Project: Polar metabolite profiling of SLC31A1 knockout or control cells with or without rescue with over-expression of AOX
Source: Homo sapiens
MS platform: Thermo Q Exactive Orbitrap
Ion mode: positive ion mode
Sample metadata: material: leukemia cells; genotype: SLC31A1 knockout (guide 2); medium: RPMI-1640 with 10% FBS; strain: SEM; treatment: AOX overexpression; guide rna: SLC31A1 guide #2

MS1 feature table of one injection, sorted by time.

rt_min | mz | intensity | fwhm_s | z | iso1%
9.51 | 550.206 | 1.1e5 | 7 | - | -
9.51 | 482.149 | 7.8e4 | 13 | - | -
9.53 | 516.152 | 2.7e5 | 12 | - | -
9.53 | 92.046 | 1.3e5 | 7 | - | -
9.53 | 269.099 | 1.1e5 | 74 | - | -
9.56 | 113.107 | 2.8e5 | 350 | - | -
9.56 | 80.973 | 2.3e5 | 13 | - | -
9.56 | 871.193 | 2.3e5 | 10 | - | -
9.56 | 76.458 | 1.6e5 | 9 | - | -
9.56 | 71.072 | 1.1e5 | 18 | - | -
9.56 | 395.159 | 1.0e5 | 18 | - | -
9.56 | 127.050 | 8.0e4 | 36 | - | -
9.58 | 71.073 | 3.5e5 | 13 | - | -
9.58 | 263.049 | 2.5e5 | 15 | - | -
9.58 | 321.053 | 2.0e5 | 16 | - | -
9.58 | 130.159 | 1.6e5 | 113 | - | -
9.58 | 526.139 | 1.2e5 | 13 | - | -
9.58 | 76.458 | 9.4e4 | 13 | - | -
9.61 | 321.044 | 2.5e5 | 10 | - | -
9.61 | 111.092 | 2.1e5 | 58 | - | -
9.61 | 298.096 | 1.7e5 | 15 | - | -
9.61 | 376.025 | 1.6e5 | 10 | - | -
9.61 | 369.117 | 1.5e5 | 10 | - | -
9.61 | 124.997 | 9.1e4 | 13 | - | -
9.61 | 167.069 | 8.4e4 | 10 | - | -
9.63 | 184.049 | 2.2e5 | 16 | - | -
9.63 | 306.074 | 2.1e5 | 7 | - | -
9.63 | 345.104 | 1.1e5 | 16 | - | -
9.63 | 530.055 | 8.6e4 | 9 | - | -
9.66 | 187.080 | 2.4e5 | 15 | - | -
9.66 | 264.047 | 2.1e5 | 19 | - | -
9.66 | 186.052 | 1.7e5 | 12 | - | -
9.66 | 178.123 | 1.2e5 | 98 | - | -
9.66 | 172.072 | 1.2e5 | 15 | - | -
9.66 | 258.080 | 1.0e5 | 15 | - | -
9.66 | 543.026 | 7.3e4 | 7 | - | -
9.66 | 262.092 | 6.2e4 | 33 | - | -
9.68 | 173.201 | 2.1e5 | 693 | - | -
9.68 | 463.088 | 2.0e5 | 18 | - | -
9.68 | 368.117 | 1.5e5 | 40 | - | -
